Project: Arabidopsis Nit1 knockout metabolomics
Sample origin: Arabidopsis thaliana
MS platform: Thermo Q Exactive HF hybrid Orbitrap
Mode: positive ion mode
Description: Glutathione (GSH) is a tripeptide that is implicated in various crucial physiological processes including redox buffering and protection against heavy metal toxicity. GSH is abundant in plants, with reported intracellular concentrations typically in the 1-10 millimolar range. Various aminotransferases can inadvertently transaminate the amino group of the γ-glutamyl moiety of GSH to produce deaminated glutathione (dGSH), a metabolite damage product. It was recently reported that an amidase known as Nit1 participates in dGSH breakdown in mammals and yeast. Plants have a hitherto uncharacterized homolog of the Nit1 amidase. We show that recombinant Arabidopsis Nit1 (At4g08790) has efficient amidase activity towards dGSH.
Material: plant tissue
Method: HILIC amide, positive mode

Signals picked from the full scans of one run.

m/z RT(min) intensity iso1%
247.129 8.20 7.5e5 -
165.087 8.20 7.2e5 -
193.082 8.20 5.6e5 -
118.086 8.21 3.3e6 -
233.113 8.21 1.7e6 11
92.037 8.21 6.3e5 -
233.186 8.21 5.5e5 14
74.096 8.22 3.2e6 -
161.092 8.22 1.0e6 -
102.128 8.22 9.9e5 -
502.262 8.22 6.9e5 22
144.982 8.23 6.1e5 -
125.043 8.23 2.5e6 8
278.064 8.23 2.0e6 12
294.038 8.23 1.4e6 14
64.019 8.24 2.0e6 -
64.020 8.24 1.3e6 -
214.102 8.24 6.9e5 -
73.029 8.24 6.2e5 -
77.039 8.25 5.7e5 -
331.150 8.26 1.1e6 19
388.135 8.27 1.7e6 18
345.080 8.27 6.1e5 -
74.097 8.27 2.7e6 -
233.063 8.27 2.6e6 7
124.087 8.27 1.1e6 -
170.165 8.27 9.3e5 -
157.097 8.27 6.2e5 -
125.071 8.27 5.9e5 -
249.037 8.27 5.6e5 -
85.028 8.28 8.7e5 -
707.222 8.28 7.1e5 -
206.102 8.28 6.4e5 -
312.130 8.29 9.6e5 -
164.092 8.29 5.6e5 -
69.034 8.30 1.3e6 -
254.114 8.30 1.2e6 -
251.106 8.30 9.4e5 29
256.102 8.30 9.2e5 -
143.082 8.30 8.6e5 -
176.092 8.30 7.2e5 -
76.282 8.30 5.5e5 -
259.081 8.30 4.3e6 12
388.182 8.30 4.1e6 -
347.095 8.30 3.4e6 -
522.203 8.30 3.3e6 17
307.103 8.30 3.1e6 14
99.044 8.30 3.0e6 -
509.148 8.30 2.7e6 15
184.073 8.30 2.6e6 -
74.097 8.30 2.1e6 -
109.029 8.30 2.0e6 -
400.145 8.30 1.8e6 -
263.088 8.30 1.7e6 -
363.069 8.30 1.7e6 -
543.133 8.30 1.3e6 -
271.081 8.30 1.2e6 -
115.039 8.30 1.2e6 -
277.092 8.30 9.3e5 -
689.211 8.30 9.0e5 -
432.171 8.30 8.2e5 -
204.087 8.30 7.8e5 -
532.188 8.30 7.4e5 -
510.172 8.30 6.4e5 -
580.208 8.30 6.3e5 -
238.092 8.30 6.2e5 -
525.122 8.30 5.9e5 -
539.158 8.30 5.6e5 -
369.078 8.30 5.5e5 -
162.076 8.31 4.5e6 -
69.034 8.31 3.0e6 -
90.036 8.31 2.7e6 -
300.129 8.31 2.0e6 -
90.037 8.31 1.6e6 -
168.066 8.31 1.3e6 -
330.140 8.31 5.9e5 -
77.039 8.32 6.2e5 -
88.076 8.33 3.8e6 -
246.145 8.33 6.1e5 -
340.124 8.33 5.8e5 -
504.193 8.33 2.8e6 15
144.066 8.33 2.7e6 -
175.119 8.33 1.8e6 -
84.044 8.33 1.6e6 -
252.144 8.33 1.2e6 -
234.097 8.33 1.2e6 -
261.108 8.33 9.6e5 -
518.119 8.33 7.4e5 -
389.185 8.33 5.3e5 -
292.133 8.34 4.6e6 13
74.097 8.35 2.5e6 -
128.071 8.35 9.6e5 -
707.222 8.35 7.2e5 -
77.039 8.35 5.7e5 -
148.079 8.36 1.8e6 -
195.069 8.36 9.7e5 8
130.086 8.36 7.4e5 -
165.087 8.36 5.8e5 -
98.060 8.36 5.7e5 -
379.104 8.36 2.0e6 13
354.079 8.36 1.5e6 -
216.067 8.36 1.2e6 -
230.079 8.36 8.3e5 -
232.040 8.36 7.8e5 -
395.077 8.36 7.2e5 -
245.113 8.37 2.2e6 11
153.076 8.38 3.8e6 5
540.193 8.38 1.5e6 29
117.055 8.38 1.4e6 -
360.186 8.39 3.9e6 15
315.129 8.39 2.0e6 11
214.078 8.39 7.8e5 -
214.101 8.39 7.3e5 -
216.095 8.39 6.4e5 -
77.039 8.39 6.1e5 -
88.076 8.40 4.1e6 -
173.092 8.40 7.4e5 -
174.076 8.41 1.9e6 8
131.129 8.41 1.8e6 4
118.065 8.41 1.7e6 -
213.085 8.41 1.0e6 -
249.108 8.41 9.1e5 -
229.059 8.41 7.6e5 -
233.063 8.41 6.5e5 -
192.087 8.42 7.8e5 -
214.080 8.42 6.7e5 -
74.096 8.42 2.9e6 5
227.100 8.42 9.3e5 -
243.074 8.42 6.1e5 -
187.108 8.43 2.3e6 -
131.053 8.43 2.0e6 -
180.069 8.44 4.4e6 5
128.118 8.44 2.2e6 -
146.142 8.44 1.6e6 -
114.103 8.44 8.4e5 -
269.040 8.45 3.0e6 -
285.014 8.45 1.6e6 -
402.248 8.45 1.3e6 -
98.984 8.46 1.6e6 -
259.252 8.46 1.6e6 -
256.976 8.46 1.5e6 -
146.587 8.46 1.1e6 -
147.567 8.46 1.0e6 -
171.076 8.47 3.6e6 -
156.150 8.47 3.1e6 -
125.000 8.47 2.4e6 -
102.055 8.47 2.0e6 -
131.047 8.47 1.8e6 -
253.118 8.47 1.8e6 -
263.251 8.47 1.7e6 -
129.066 8.47 1.6e6 -
526.143 8.47 1.5e6 -
64.777 8.47 1.1e6 -
134.075 8.47 7.7e5 -
293.146 8.48 2.7e6 -
144.921 8.48 1.2e6 -
151.102 8.48 1.1e6 -
149.279 8.48 9.2e5 -
64.778 8.48 6.8e5 -
216.095 8.48 1.8e6 -
296.066 8.49 2.7e6 -
89.076 8.49 6.7e5 -
153.111 8.50 1.2e6 -
316.187 8.50 6.0e5 -
185.032 8.50 2.1e6 -
361.074 8.50 1.2e6 -
485.162 8.50 1.0e6 -
356.119 8.50 9.6e5 -
177.039 8.50 7.8e5 -
190.119 8.51 8.6e5 -
132.055 8.52 5.9e5 -
344.091 8.53 3.4e6 13
230.186 8.53 1.4e6 -
278.117 8.53 1.1e6 -
147.045 8.53 7.7e5 -
152.092 8.53 6.4e5 -
375.099 8.54 3.7e6 5
130.054 8.54 2.5e6 15
134.056 8.54 1.7e6 -
323.131 8.54 1.2e6 -
147.110 8.54 1.0e6 -
189.087 8.54 6.9e5 -
207.098 8.54 6.1e5 -
337.111 8.54 5.4e5 -
279.119 8.55 2.5e6 7
61.040 8.55 1.9e6 -
120.066 8.55 9.0e5 -
147.088 8.55 8.8e5 -
83.060 8.55 8.0e5 -
130.159 8.55 5.5e5 -
131.129 8.55 3.0e6 -
146.165 8.55 2.7e6 -
244.129 8.55 2.0e6 -
221.113 8.55 8.8e5 -
346.125 8.55 7.8e5 -
172.072 8.55 6.8e5 -
129.102 8.55 5.3e5 -
219.098 8.56 1.3e6 -
204.087 8.57 6.6e5 -
185.032 8.58 1.9e6 -
305.135 8.59 2.6e6 14
309.058 8.59 1.9e6 -
118.065 8.59 1.9e6 13
309.116 8.59 8.5e5 -
150.076 8.59 8.3e5 -
134.058 8.60 3.2e6 -
184.073 8.60 3.1e6 -
74.024 8.60 2.1e6 -
70.029 8.60 1.5e6 -
98.024 8.60 1.0e6 -
255.059 8.60 9.7e5 -
222.097 8.60 7.1e5 -
264.108 8.60 5.9e5 -
134.956 8.60 5.3e5 -
265.115 8.61 4.5e6 7
475.177 8.61 7.4e5 -
77.039 8.61 5.3e5 -
365.106 8.62 3.3e6 -
173.015 8.62 8.7e5 -
322.107 8.62 6.0e5 -
381.080 8.63 1.3e6 -
233.113 8.63 6.5e5 -
382.122 8.63 6.1e5 -
360.140 8.64 5.3e5 -
177.025 8.64 9.7e5 -
280.114 8.64 7.3e5 -
163.071 8.64 5.5e5 -
171.076 8.65 1.8e6 -
218.114 8.65 1.2e6 -
156.077 8.65 8.6e5 -
153.092 8.65 8.0e5 -
361.183 8.65 5.6e5 -
133.068 8.66 2.8e6 -
163.133 8.66 2.4e6 -
105.074 8.66 6.5e5 -
77.039 8.66 6.4e5 -
150.287 8.66 1.2e6 -
86.057 8.66 5.5e5 -
149.058 8.67 3.4e6 -
131.034 8.67 2.6e6 -
150.285 8.67 1.5e6 -
145.884 8.67 1.5e6 -
85.028 8.67 1.3e6 -
279.101 8.67 1.3e6 -
150.073 8.67 1.1e6 -
87.063 8.67 9.3e5 -
147.567 8.68 1.4e6 -
148.556 8.68 1.4e6 -
186.017 8.68 1.3e6 -
295.114 8.68 1.1e6 -
152.032 8.68 6.0e5 -
195.098 8.68 1.9e6 -
172.145 8.68 1.9e6 -
192.024 8.68 7.3e5 -
92.037 8.68 5.9e5 -
352.118 8.68 5.9e5 -
146.081 8.68 5.6e5 -
156.113 8.69 7.5e5 -
116.071 8.71 4.2e6 -
115.087 8.71 2.4e6 -
158.093 8.71 9.2e5 -
141.066 8.71 7.6e5 -
220.067 8.71 5.8e5 -
221.113 8.71 5.5e5 -
70.065 8.71 2.3e6 -
114.055 8.71 2.2e6 -
133.097 8.71 1.6e6 -
160.074 8.71 1.1e6 -
224.113 8.71 1.0e6 -
130.098 8.71 9.9e5 -
177.087 8.71 7.1e5 -
148.079 8.73 1.7e6 -
441.155 8.73 1.7e6 20
288.203 8.73 7.6e5 -
203.053 8.73 7.4e5 -
79.021 8.73 5.8e5 -
118.086 8.73 3.1e6 -
453.148 8.73 8.9e5 27
164.092 8.73 6.7e5 -
391.159 8.73 5.7e5 -
171.149 8.74 1.4e6 12
175.119 8.75 3.9e6 -
238.045 8.75 3.6e6 5
431.119 8.75 1.2e6 -
254.019 8.75 1.2e6 -
280.085 8.75 1.0e6 15
453.101 8.75 9.6e5 -
301.169 8.75 8.3e5 -
74.097 8.76 2.2e6 -
302.028 8.76 7.1e5 -
217.155 8.77 3.4e6 11
214.102 8.77 6.1e5 -
77.039 8.77 6.1e5 -
217.089 8.77 5.3e5 -
309.129 8.78 4.5e6 12
221.113 8.78 2.1e6 5
286.054 8.78 1.7e6 -
333.177 8.78 9.0e5 -
170.093 8.79 4.2e6 8
88.076 8.79 4.2e6 5
293.084 8.79 2.4e6 -
381.080 8.79 2.3e6 13
331.111 8.79 1.2e6 -
172.072 8.79 9.4e5 -
246.061 8.79 9.3e5 13
347.085 8.79 7.6e5 -
291.069 8.79 6.6e5 -
490.177 8.79 6.5e5 -
292.169 8.79 6.2e5 -
309.059 8.79 5.8e5 -
170.118 8.79 5.5e5 -
360.150 8.80 2.6e6 14
74.097 8.80 2.3e6 5
286.114 8.80 5.3e5 -
189.173 8.81 7.1e5 -
129.313 8.82 1.4e6 17
130.716 8.82 1.1e6 -
77.039 8.82 7.9e5 -
60.056 8.83 3.3e6 -
97.076 8.83 2.3e6 -
66.068 8.83 1.7e6 -
132.983 8.83 1.7e6 -
129.314 8.83 1.7e6 14
115.100 8.83 9.2e5 -
261.251 8.84 4.3e6 -
153.111 8.84 1.3e6 -
248.208 8.84 9.9e5 -
131.542 8.84 7.2e5 -
73.064 8.84 5.6e5 -
359.228 8.85 5.4e5 -
130.718 8.85 1.1e6 -
131.544 8.85 1.1e6 -
132.984 8.85 9.1e5 -
131.158 8.86 1.4e6 -
187.144 8.87 2.1e6 10
290.135 8.87 7.2e5 -
116.071 8.88 1.0e6 -
118.086 8.89 2.9e6 -
118.065 8.90 1.8e6 -
133.061 8.90 1.6e6 -
172.072 8.90 1.4e6 8
365.106 8.90 1.4e6 14
88.076 8.91 4.1e6 -
176.103 8.91 6.0e5 -
367.122 8.91 1.0e6 -
77.039 8.91 6.5e5 -
84.045 8.93 1.6e6 -
133.061 8.93 1.3e6 -
348.071 8.94 2.8e6 9
219.170 8.94 2.4e6 12
482.108 8.94 1.2e6 22
301.115 8.94 8.7e5 -
310.113 8.94 6.9e5 -
90.055 8.94 6.5e5 -
504.090 8.94 5.6e5 -
291.069 8.94 5.5e5 -
88.076 8.95 4.1e6 6
170.093 8.95 2.5e6 -
74.097 8.95 2.1e6 -
289.224 8.95 1.1e6 13
157.134 8.95 8.4e5 5
156.150 8.95 6.4e5 -
193.132 8.95 1.3e6 15
637.157 8.97 9.0e5 33
331.077 8.97 8.0e5 -
337.125 8.97 7.7e5 18
260.197 8.97 6.1e5 -
101.079 8.97 5.3e5 -
361.172 8.97 5.3e5 -
615.175 8.98 3.8e6 26
77.021 8.98 1.7e6 -
258.110 8.98 1.4e6 10
77.022 8.98 1.1e6 -
179.049 8.98 9.5e5 -
170.118 8.98 6.8e5 -
236.648 8.98 6.6e5 18
346.047 9.00 2.8e6 -
156.113 9.00 6.4e5 -
206.152 9.01 2.7e6 24
231.098 9.01 7.1e5 7
188.151 9.02 1.5e6 9
360.150 9.02 1.0e6 15
74.096 9.02 2.0e6 -
365.106 9.02 1.1e6 12
381.080 9.02 5.6e5 -
88.076 9.03 4.0e6 -
118.065 9.03 1.8e6 -
325.043 9.03 1.2e6 9
214.080 9.03 8.1e5 -
216.095 9.05 5.5e5 -
266.075 9.06 3.8e6 10
282.049 9.06 1.4e6 11
369.250 9.06 3.6e6 19
84.044 9.06 1.5e6 -
188.139 9.06 1.4e6 -
233.655 9.06 1.2e6 27
102.128 9.06 1.0e6 -
88.076 9.07 4.1e6 -
296.161 9.07 6.3e5 -
391.182 9.07 5.7e5 -
